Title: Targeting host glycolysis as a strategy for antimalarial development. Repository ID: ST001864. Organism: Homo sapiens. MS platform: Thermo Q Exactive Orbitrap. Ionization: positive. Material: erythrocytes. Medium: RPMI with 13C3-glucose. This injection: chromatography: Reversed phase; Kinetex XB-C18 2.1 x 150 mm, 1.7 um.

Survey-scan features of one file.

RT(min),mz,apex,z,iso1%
1.28,757.604,3.2e6,-,-
1.28,798.107,2.1e6,-,-
1.28,719.193,1.9e6,-,-
1.28,754.401,1.7e6,-,-
1.28,631.171,1.6e6,-,-
1.28,757.703,1.4e6,-,-
1.28,755.101,1.2e6,-,-
1.28,687.687,1.2e6,-,-
1.28,757.651,1.1e6,-,-
1.28,687.773,9.7e5,-,-
1.28,719.812,9.3e5,-,-
1.29,841.446,6.9e6,1,13
1.29,688.640,5.3e6,-,-
1.29,721.050,3.1e6,-,-
1.29,658.438,1.8e6,-,-
1.29,797.790,1.5e6,-,-
1.29,841.724,1.4e6,3,88
1.29,842.335,1.4e6,-,-
1.29,758.303,1.2e6,-,-
1.29,796.055,1.1e6,-,-
1.29,837.998,1.1e6,-,-
1.29,658.090,1.0e6,-,-
1.29,840.444,1.0e6,-,-
1.29,689.141,8.9e5,-,-
1.30,658.656,4.4e6,-,-
1.30,797.476,1.9e6,-,-
1.30,758.051,1.7e6,-,-
1.30,722.002,1.5e6,-,-
1.30,721.622,1.4e6,3,117
1.30,796.263,1.4e6,-,-
1.30,720.624,1.4e6,-,-
1.30,794.743,1.2e6,-,-
1.30,756.399,1.2e6,-,-
1.30,687.638,1.1e6,-,-
1.30,756.698,8.8e5,-,-
1.30,850.283,7.6e5,-,-
1.31,757.403,8.0e6,-,-
1.31,796.949,6.8e6,-,-
1.31,658.569,5.2e6,-,-
1.31,688.777,3.5e6,-,-
1.31,658.743,3.3e6,-,-
1.31,756.502,2.2e6,-,-
1.31,838.775,1.3e6,-,-
1.31,758.003,1.3e6,-,-
1.31,838.943,1.2e6,-,-
1.31,757.953,1.1e6,-,-
1.31,796.106,9.0e5,-,-
1.31,721.764,7.9e5,-,-
1.31,840.222,7.7e5,-,-
1.31,795.159,6.5e5,-,-
1.31,631.046,5.9e5,-,-
1.32,797.160,9.7e6,-,-
1.32,797.107,9.2e6,-,-
1.32,757.202,9.0e6,-,-
1.32,721.288,8.8e6,-,-
1.32,757.152,7.6e6,1,13
1.32,721.145,7.5e6,-,-
1.32,841.558,3.7e6,-,-
1.32,796.843,3.4e6,1,35
1.32,658.525,3.3e6,-,-
1.32,797.371,3.1e6,-,-
1.32,631.211,2.1e6,-,-
1.32,688.275,1.6e6,-,-
1.32,658.873,1.2e6,-,-
1.32,686.547,1.1e6,-,-
1.32,661.959,9.4e5,-,-
1.32,687.913,9.3e5,-,-
1.32,838.830,8.9e5,-,-
1.33,841.280,1.0e7,-,-
1.33,797.055,1.0e7,-,-
1.33,841.335,9.9e6,-,-
1.33,841.391,9.6e6,-,-
1.33,841.223,9.3e6,1,20
1.33,721.336,9.2e6,-,-
1.33,797.002,8.1e6,-,-
1.33,757.452,7.7e6,-,-
1.33,721.384,7.5e6,-,-
1.33,797.213,6.8e6,-,-
1.33,797.265,6.6e6,-,-
1.33,841.502,6.2e6,-,-
1.33,841.112,4.8e6,2,66
1.33,688.366,4.2e6,2,54
1.33,757.051,4.1e6,-,-
1.33,797.423,3.9e6,-,-
1.33,658.830,2.6e6,-,-
1.33,841.669,2.2e6,2,57
1.33,658.481,1.9e6,-,-
1.33,794.791,1.5e6,-,-
1.33,687.867,1.4e6,-,-
1.33,839.778,1.4e6,-,-
1.33,796.737,1.1e6,-,-
1.33,838.166,1.0e6,-,-
1.33,719.426,9.8e5,-,-
1.33,718.474,9.8e5,-,-
1.33,656.130,7.8e5,-,-
1.33,686.454,6.9e5,-,-
1.33,794.948,6.9e5,-,-
1.33,756.301,6.5e5,-,-
1.33,795.108,6.5e5,-,-
1.33,838.116,6.0e5,-,-
1.34,688.594,9.7e6,-,-
1.34,757.302,9.6e6,-,-
1.34,757.352,9.0e6,-,-
1.34,688.549,7.9e6,-,-
1.34,688.685,5.5e6,-,-
1.34,797.319,5.0e6,-,-
1.34,757.102,4.7e6,-,-
1.34,721.575,3.0e6,-,-
1.34,720.572,2.2e6,-,-
1.34,631.254,2.1e6,-,-
1.34,755.050,2.0e6,-,-
1.34,689.184,1.7e6,-,-
1.34,688.912,1.6e6,-,-
1.34,631.337,1.4e6,-,-
1.34,631.296,1.4e6,-,-
1.34,658.917,1.4e6,-,-
1.34,796.158,1.4e6,-,-
1.34,721.905,1.3e6,-,-
1.34,659.351,1.3e6,-,-
1.34,756.598,1.2e6,-,-
1.34,631.129,1.2e6,3,80
1.34,840.334,1.2e6,-,-
1.34,757.756,1.2e6,-,-
1.34,689.230,1.1e6,-,-
1.34,631.380,1.0e6,-,-
1.34,687.600,9.5e5,-,-
1.34,721.672,8.9e5,-,-
1.34,755.302,8.1e5,-,-
1.34,756.452,8.0e5,-,-
1.34,719.387,6.7e5,-,-
1.34,657.787,5.9e5,-,-
1.35,79.019,6.7e6,-,-
1.35,688.730,4.8e6,-,-
1.35,376.260,3.4e6,1,24
1.35,277.062,2.5e6,-,-
1.35,890.821,2.1e6,-,-
1.35,720.481,1.6e6,-,-
1.35,720.331,1.5e6,-,-
1.35,757.002,1.4e6,-,-
1.35,247.144,1.4e6,-,-
1.35,840.388,1.4e6,-,-
1.35,689.321,1.2e6,-,-
1.35,797.950,1.0e6,-,-
1.35,756.751,9.6e5,-,-
1.35,718.666,9.4e5,-,-
1.35,726.862,8.0e5,-,-
1.35,758.401,5.6e5,-,-
1.36,890.824,3.0e6,-,-
1.36,890.940,2.9e6,-,-
1.36,120.048,2.0e6,-,-
1.36,393.286,1.8e6,-,-
1.36,890.645,1.8e6,-,-
1.36,720.527,1.7e6,-,-
1.36,890.589,1.4e6,-,-
1.36,689.276,1.4e6,-,-
1.36,79.014,1.4e6,-,-
1.36,719.145,1.4e6,-,-
1.36,890.530,1.0e6,-,-
1.36,891.061,8.8e5,-,-
1.36,261.088,8.3e5,-,-
1.36,754.897,7.8e5,-,-
1.36,722.241,7.6e5,-,-
1.36,721.861,7.0e5,-,-
1.37,890.704,2.2e6,-,-
1.37,79.041,1.3e6,-,-
1.38,81.018,1.7e8,-,-
1.38,79.029,2.6e6,-,-
1.38,145.988,1.4e6,-,-
1.38,79.008,7.6e5,-,-
1.38,657.957,5.1e5,-,-
1.39,158.035,2.8e6,-,-
1.39,685.775,1.0e6,-,-
1.39,248.932,8.8e5,-,-
1.39,719.291,7.9e5,-,-
1.40,157.035,1.7e8,1,4
1.40,80.021,2.9e7,-,-
1.40,101.004,2.0e7,-,-
1.40,134.045,8.4e6,-,-
1.40,167.487,2.1e6,-,-
1.40,146.007,1.9e6,-,-
1.40,145.988,1.7e6,-,-
1.40,287.978,1.5e6,-,-
1.40,184.995,8.8e5,-,-
1.40,160.497,7.1e5,-,-
1.40,293.926,5.6e5,-,-
1.41,79.022,3.4e9,1,2
1.41,137.002,5.4e6,-,-
1.41,144.988,3.5e6,-,-
1.41,281.900,2.4e6,-,-
1.41,153.489,1.8e6,-,-
1.41,230.959,1.8e6,-,-
1.41,256.960,1.7e6,-,-
1.41,150.951,1.6e6,-,-
1.41,291.929,1.6e6,-,-
1.41,176.009,1.5e6,-,-
1.41,308.973,1.4e6,-,-
1.41,283.897,1.4e6,-,-
1.41,246.931,1.3e6,-,-
1.41,103.000,1.1e6,-,-
1.41,250.928,8.4e5,-,-
